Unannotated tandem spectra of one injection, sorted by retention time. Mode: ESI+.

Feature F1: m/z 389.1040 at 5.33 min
moz: [149.020, 167.033, 207.013, 208.014, 223.046, 224.047, 225.026, 226.026, 227.022, 281.038, 283.018, 299.049, 300.050, 301.048]
RelativeIntensity: [9.5, 9.5, 25.6, 5.0, 34.9, 7.3, 100.0, 22.1, 10.3, 11.2, 6.0, 31.4, 9.6, 4.8]

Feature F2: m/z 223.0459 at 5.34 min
moz: [132.987, 150.999, 169.012, 178.946, 190.980, 191.979, 192.979, 196.957, 207.012, 208.013, 208.992, 209.993, 210.989, 214.967]
RelativeIntensity: [5.7, 8.9, 10.6, 4.6, 60.8, 5.4, 7.2, 10.2, 44.9, 5.3, 100.0, 15.9, 12.2, 9.6]

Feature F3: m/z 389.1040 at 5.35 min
moz: [149.020, 167.033, 207.014, 208.015, 223.046, 224.048, 225.026, 226.027, 227.022, 281.037, 283.018, 299.049, 300.050, 301.049]
RelativeIntensity: [12.5, 9.9, 22.4, 3.9, 29.7, 6.1, 100.0, 24.7, 7.6, 10.7, 6.0, 30.0, 10.1, 5.4]

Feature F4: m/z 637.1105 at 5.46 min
moz: [283.250, 621.159, 637.106]
RelativeIntensity: [4.3, 8.9, 100.0]

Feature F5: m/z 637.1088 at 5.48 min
moz: [283.251, 311.288, 621.159, 637.109]
RelativeIntensity: [7.5, 2.5, 8.1, 100.0]

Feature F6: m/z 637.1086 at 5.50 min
moz: [146.081, 283.251, 333.063, 621.156, 622.159, 635.311, 637.107]
RelativeIntensity: [2.6, 6.6, 2.6, 4.9, 2.7, 3.5, 100.0]

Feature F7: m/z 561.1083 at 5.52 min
moz: [123.052, 559.150, 561.108]
RelativeIntensity: [3.7, 8.9, 100.0]

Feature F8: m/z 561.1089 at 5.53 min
moz: [559.143, 559.348, 561.110]
RelativeIntensity: [5.3, 2.3, 100.0]

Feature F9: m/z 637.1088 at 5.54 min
moz: [255.215, 283.248, 311.286, 621.146, 622.149, 635.248, 635.310, 637.111]
RelativeIntensity: [3.6, 11.2, 3.2, 4.2, 3.3, 6.6, 4.4, 100.0]

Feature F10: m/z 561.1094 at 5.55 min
moz: [264.132, 295.101, 543.087, 559.140, 561.108]
RelativeIntensity: [2.0, 2.5, 2.5, 3.1, 100.0]

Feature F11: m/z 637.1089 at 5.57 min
moz: [283.252, 619.100, 635.118, 635.299, 637.109]
RelativeIntensity: [6.9, 2.3, 2.5, 4.7, 100.0]

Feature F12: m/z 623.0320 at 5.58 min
moz: [289.930, 290.915, 331.944, 351.950, 393.963, 413.969, 415.965, 455.982, 475.989, 477.985, 540.004, 541.005, 558.014, 623.031]
RelativeIntensity: [8.7, 6.9, 14.6, 10.5, 25.7, 15.5, 15.0, 23.0, 24.7, 40.6, 100.0, 10.3, 35.0, 84.5]

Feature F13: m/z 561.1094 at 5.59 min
moz: [543.087, 559.125, 559.293, 561.108]
RelativeIntensity: [3.1, 3.4, 3.7, 100.0]

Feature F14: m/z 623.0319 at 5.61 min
moz: [289.931, 331.944, 351.951, 393.962, 413.970, 415.967, 455.982, 457.978, 475.989, 477.984, 540.004, 541.007, 558.015, 623.031]
RelativeIntensity: [7.7, 12.7, 9.0, 23.3, 16.8, 13.9, 20.1, 7.4, 21.7, 38.9, 100.0, 8.5, 32.9, 92.7]

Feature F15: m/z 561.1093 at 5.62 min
moz: [171.040, 181.064, 301.054, 543.093, 559.293, 561.109]
RelativeIntensity: [2.6, 3.4, 3.0, 2.6, 8.7, 100.0]

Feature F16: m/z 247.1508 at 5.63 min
moz: [70.030, 83.029, 98.029, 107.031, 120.053, 124.060, 125.062, 130.971, 137.046, 148.062, 154.052, 165.090]
RelativeIntensity: [6.8, 6.5, 9.1, 5.5, 33.2, 100.0, 10.8, 8.2, 6.5, 14.5, 9.5, 4.9]

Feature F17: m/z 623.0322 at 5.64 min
moz: [289.932, 331.944, 351.952, 393.962, 413.970, 415.965, 455.983, 457.979, 475.990, 477.985, 540.003, 541.007, 558.014, 623.031]
RelativeIntensity: [7.8, 13.1, 9.6, 25.1, 18.3, 17.4, 22.2, 6.7, 25.3, 38.2, 100.0, 9.5, 32.7, 75.2]

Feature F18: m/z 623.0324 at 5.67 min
moz: [289.930, 331.943, 351.950, 393.963, 413.970, 415.967, 455.982, 457.980, 475.990, 477.985, 540.004, 541.008, 558.015, 623.032]
RelativeIntensity: [7.4, 13.3, 10.4, 24.5, 13.1, 14.9, 19.3, 7.0, 24.1, 41.4, 100.0, 9.6, 32.3, 83.9]

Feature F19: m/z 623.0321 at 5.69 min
moz: [289.930, 331.942, 351.951, 393.962, 413.970, 415.966, 455.982, 457.978, 475.989, 477.985, 540.004, 541.006, 558.016, 623.032]
RelativeIntensity: [8.2, 13.6, 10.4, 22.8, 16.6, 14.7, 19.8, 7.9, 23.3, 41.4, 100.0, 8.1, 31.7, 79.8]

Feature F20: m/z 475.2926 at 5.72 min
moz: [174.994, 225.025, 251.032, 252.035, 253.040, 269.045, 299.048, 307.098, 308.101, 309.100, 363.163, 364.167, 365.171, 419.229]
RelativeIntensity: [1.9, 1.2, 100.0, 17.4, 1.5, 2.2, 1.3, 79.2, 20.1, 1.6, 63.7, 13.8, 2.3, 4.9]

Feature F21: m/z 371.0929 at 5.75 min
moz: [73.012, 91.026, 149.020, 266.985, 267.984, 268.964, 281.035, 283.018, 284.997, 285.997, 286.994, 299.049, 300.049, 303.008]
RelativeIntensity: [20.0, 7.8, 16.8, 58.1, 9.7, 29.3, 9.9, 10.0, 100.0, 23.0, 14.2, 41.7, 9.4, 10.2]

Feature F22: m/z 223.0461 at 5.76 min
moz: [73.013, 132.988, 151.000, 169.012, 189.001, 190.980, 191.983, 192.978, 207.013, 208.016, 208.993, 209.994, 210.991, 214.969]
RelativeIntensity: [4.5, 3.7, 9.0, 10.5, 3.7, 62.8, 6.7, 4.9, 62.0, 5.7, 100.0, 10.7, 6.2, 6.2]

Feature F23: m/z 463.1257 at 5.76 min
moz: [207.013, 223.046, 224.047, 225.026, 226.026, 227.022, 281.038, 282.038, 283.021, 284.997, 299.049, 300.050, 301.047, 355.061]
RelativeIntensity: [24.5, 55.6, 14.6, 95.6, 22.8, 10.9, 33.7, 10.9, 9.5, 15.5, 100.0, 33.9, 15.5, 9.4]

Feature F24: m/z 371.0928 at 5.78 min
moz: [73.012, 149.020, 266.985, 267.984, 268.965, 269.964, 281.038, 283.019, 284.997, 285.997, 286.993, 299.049, 300.050, 303.008]
RelativeIntensity: [26.3, 10.1, 47.6, 12.6, 36.9, 10.4, 15.1, 12.4, 100.0, 18.1, 15.2, 43.1, 10.5, 9.5]

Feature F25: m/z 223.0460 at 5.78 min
moz: [73.012, 132.987, 151.000, 169.013, 189.002, 190.981, 191.981, 192.977, 196.957, 207.013, 208.013, 208.993, 209.993, 210.990]
RelativeIntensity: [4.7, 3.2, 5.3, 8.3, 3.8, 63.7, 4.8, 5.2, 4.2, 61.3, 5.6, 100.0, 11.2, 9.2]

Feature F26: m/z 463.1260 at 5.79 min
moz: [207.013, 223.046, 224.047, 225.025, 226.026, 227.022, 281.038, 282.038, 283.020, 284.997, 299.049, 300.050, 301.047, 355.060]
RelativeIntensity: [23.8, 55.9, 13.4, 100.0, 23.6, 11.5, 36.7, 13.0, 10.8, 14.5, 99.6, 32.6, 16.3, 8.8]

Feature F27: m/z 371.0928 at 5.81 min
moz: [73.012, 149.020, 167.032, 266.985, 267.986, 268.966, 281.037, 283.017, 284.997, 285.998, 286.994, 299.050, 300.051, 303.010]
RelativeIntensity: [25.0, 9.1, 12.8, 47.9, 10.0, 33.5, 13.1, 11.2, 100.0, 19.6, 9.9, 35.7, 9.6, 8.4]

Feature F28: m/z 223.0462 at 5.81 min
moz: [132.986, 151.000, 162.946, 169.011, 190.980, 191.980, 192.979, 196.957, 207.013, 208.015, 208.993, 209.995, 210.990, 214.966]
RelativeIntensity: [3.3, 5.6, 4.0, 6.4, 65.9, 9.9, 3.7, 4.5, 68.2, 5.8, 100.0, 8.7, 6.2, 4.6]

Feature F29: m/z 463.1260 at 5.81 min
moz: [207.014, 223.046, 224.047, 225.026, 226.026, 227.021, 281.038, 282.039, 283.021, 284.997, 299.049, 300.050, 301.047, 355.061]
RelativeIntensity: [23.4, 53.2, 13.8, 100.0, 22.0, 10.4, 33.7, 11.4, 9.4, 13.2, 98.9, 30.4, 15.8, 8.0]

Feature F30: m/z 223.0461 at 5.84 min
moz: [169.014, 180.957, 190.981, 191.977, 192.983, 196.957, 207.014, 208.016, 208.992, 209.993, 210.991, 212.986]
RelativeIntensity: [16.5, 11.5, 62.4, 11.3, 11.0, 17.8, 81.1, 11.6, 100.0, 10.1, 13.5, 8.6]

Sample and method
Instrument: impact HD
Run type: pooled QC
Study: Human Skin Microbiome Isolates
Keywords: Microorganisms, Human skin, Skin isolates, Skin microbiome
